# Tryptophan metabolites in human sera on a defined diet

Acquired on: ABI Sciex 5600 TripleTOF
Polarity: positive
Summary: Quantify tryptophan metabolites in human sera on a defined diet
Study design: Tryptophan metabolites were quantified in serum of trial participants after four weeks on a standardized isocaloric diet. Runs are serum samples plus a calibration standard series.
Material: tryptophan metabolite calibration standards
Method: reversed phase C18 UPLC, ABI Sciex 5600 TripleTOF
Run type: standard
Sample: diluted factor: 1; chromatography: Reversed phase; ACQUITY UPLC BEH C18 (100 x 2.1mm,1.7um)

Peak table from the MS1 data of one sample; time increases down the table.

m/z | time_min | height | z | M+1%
293.211 | 14.68 | 7.3e1 | - | -
133.944 | 14.68 | 6.6e1 | - | -
143.122 | 14.76 | 6.8e1 | - | -
57.938 | 14.80 | 6.1e1 | - | -
261.180 | 14.84 | 2.1e2 | - | -
128.970 | 14.84 | 1.7e2 | - | -
196.124 | 14.84 | 1.6e2 | - | -
365.189 | 14.84 | 1.4e2 | - | -
239.262 | 14.84 | 1.3e2 | - | -
302.179 | 14.84 | 1.1e2 | - | -
257.167 | 14.84 | 1.1e2 | - | -
415.360 | 14.84 | 1.1e2 | - | -
273.142 | 14.84 | 9.8e1 | - | -
267.195 | 14.84 | 9.3e1 | - | -
178.144 | 14.84 | 8.8e1 | - | -
186.241 | 14.84 | 7.8e1 | - | -
216.151 | 14.84 | 7.0e1 | - | -
125.119 | 14.84 | 6.0e1 | - | -
135.057 | 14.84 | 5.1e1 | - | -
101.068 | 14.84 | 4.6e1 | - | -
373.146 | 14.87 | 8.5e1 | - | -
75.050 | 14.87 | 3.4e1 | - | -
226.207 | 14.95 | 2.2e2 | - | -
327.289 | 14.95 | 2.1e2 | - | -
84.003 | 14.95 | 1.7e2 | - | -
70.996 | 14.95 | 1.0e2 | - | -
251.155 | 14.95 | 8.2e1 | - | -
141.997 | 14.95 | 7.2e1 | - | -
259.196 | 14.95 | 6.4e1 | - | -
52.009 | 14.95 | 5.7e1 | - | -
93.078 | 14.95 | 5.3e1 | - | -
179.128 | 14.99 | 1.2e2 | - | -
443.294 | 14.99 | 1.2e2 | - | -
228.258 | 14.99 | 1.2e2 | - | -
271.220 | 14.99 | 8.9e1 | - | -
249.141 | 14.99 | 7.8e1 | - | -
123.128 | 14.99 | 6.6e1 | - | -
139.053 | 14.99 | 6.6e1 | - | -
235.159 | 15.03 | 9.3e1 | - | -
209.102 | 15.03 | 9.1e1 | - | -
